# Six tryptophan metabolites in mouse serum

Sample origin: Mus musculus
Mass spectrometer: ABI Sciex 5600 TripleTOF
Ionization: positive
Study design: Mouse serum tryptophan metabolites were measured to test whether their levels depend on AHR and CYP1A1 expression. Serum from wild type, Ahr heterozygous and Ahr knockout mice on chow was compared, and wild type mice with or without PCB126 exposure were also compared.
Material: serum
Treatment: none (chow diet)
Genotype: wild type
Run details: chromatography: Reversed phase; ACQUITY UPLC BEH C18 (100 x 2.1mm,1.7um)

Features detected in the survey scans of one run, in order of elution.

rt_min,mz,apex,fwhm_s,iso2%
7.99,971.5877,5.7e2,31,-
7.99,937.5832,5.7e2,16,-
7.99,814.5069,5.7e2,18,-
7.99,925.3248,5.5e2,10,-
7.99,897.8076,5.1e2,16,-
7.99,239.1250,5.1e2,26,-
7.99,949.7803,4.9e2,26,-
7.99,925.5696,4.8e2,28,-
7.99,972.1945,4.7e2,8,-
7.99,959.7913,4.6e2,13,-
7.99,964.5806,4.5e2,16,-
7.99,953.3401,4.3e2,23,-
7.99,950.0888,4.0e2,18,-
7.99,871.5300,4.0e2,23,-
7.99,978.5820,4.0e2,23,-
7.99,875.5356,3.9e2,18,-
7.99,996.2496,3.6e2,16,-
7.99,993.8133,3.6e2,18,-
7.99,953.0848,3.6e2,28,-
7.99,924.1705,3.0e2,18,-
7.99,457.2979,2.6e2,18,-
7.99,976.5923,2.4e2,28,-
8.03,898.0587,4.7e2,23,-
8.03,937.9808,3.2e2,16,-
8.03,958.5697,3.0e2,23,-
8.03,966.5920,3.0e2,21,-
8.07,981.6006,6.8e2,26,-
8.07,981.3586,5.1e2,23,-
8.07,962.8086,4.5e2,23,-
8.07,901.5543,4.3e2,36,-
8.07,961.5804,3.7e2,23,-
8.07,946.3856,3.1e2,18,-
8.07,938.8067,2.9e2,16,-
8.07,946.5819,2.6e2,23,-
8.07,818.5047,2.4e2,16,-
8.07,849.5304,2.1e2,23,-
8.07,96.9601,2.0e2,41,-
8.07,997.4273,1.9e2,31,-
8.07,973.7997,1.6e2,21,-
8.12,985.6019,6.7e2,23,-
8.12,996.6120,6.3e2,16,71
8.12,990.6065,6.3e2,21,-
8.12,993.6019,5.7e2,23,-
8.12,981.1151,5.6e2,18,-
8.12,984.6043,5.4e2,23,-
8.12,982.4086,5.1e2,8,-
8.12,874.5427,5.1e2,18,-
8.12,982.2058,5.1e2,16,-
8.12,971.3952,5.1e2,23,-
8.12,940.9850,4.7e2,13,-
8.12,935.5658,4.7e2,16,-
8.12,896.5489,4.5e2,28,-
8.12,962.5870,4.4e2,21,-
8.12,896.3595,4.4e2,18,-
8.12,929.5710,4.4e2,34,-
8.12,949.3833,4.0e2,23,-
8.12,948.5807,4.0e2,13,-
8.12,994.2106,4.0e2,18,-
8.12,959.9916,3.8e2,23,-
8.12,989.7954,3.7e2,13,-
8.12,940.1771,3.6e2,18,-
8.12,873.5369,3.4e2,13,-
8.12,918.1691,3.2e2,26,-
8.12,940.3818,3.2e2,21,-
8.12,518.3512,3.2e2,10,-
8.12,874.1432,3.2e2,18,-
8.12,923.5636,2.8e2,26,-
8.12,988.2029,2.7e2,26,-
8.12,981.9979,2.7e2,28,-
8.12,945.7811,2.6e2,26,-
8.12,916.5585,2.4e2,13,-
8.16,523.3077,2.0e3,13,-
8.16,405.2465,1.2e3,16,-
8.16,367.0224,1.2e3,13,-
8.16,323.0583,1.1e3,16,-
8.16,227.1272,9.5e2,13,-
8.16,918.5694,8.4e2,16,-
8.16,963.1960,5.6e2,16,-
8.16,876.5406,4.6e2,23,-
8.16,984.8039,4.1e2,18,-
8.16,851.5193,3.4e2,23,-
8.16,918.3721,3.2e2,18,-
8.16,896.5621,3.1e2,13,-
8.16,973.5981,3.1e2,13,-
8.16,943.7840,3.0e2,13,-
8.16,538.2826,2.7e2,13,-
8.16,882.5339,2.4e2,26,-
8.16,874.3495,2.4e2,13,-
8.16,325.1612,2.3e2,18,-
8.16,921.0685,2.3e2,18,-
8.16,878.5405,1.5e2,23,-
8.20,197.1167,2.2e3,8,-
8.20,311.1460,1.2e3,10,-
8.20,416.9968,1.0e3,16,-
8.20,985.0124,6.3e2,8,-
8.20,985.4163,6.2e2,13,-
8.20,963.5974,4.9e2,13,-
8.20,271.1533,4.9e2,8,-
8.20,941.1831,4.6e2,13,-
8.20,940.5792,4.3e2,26,-
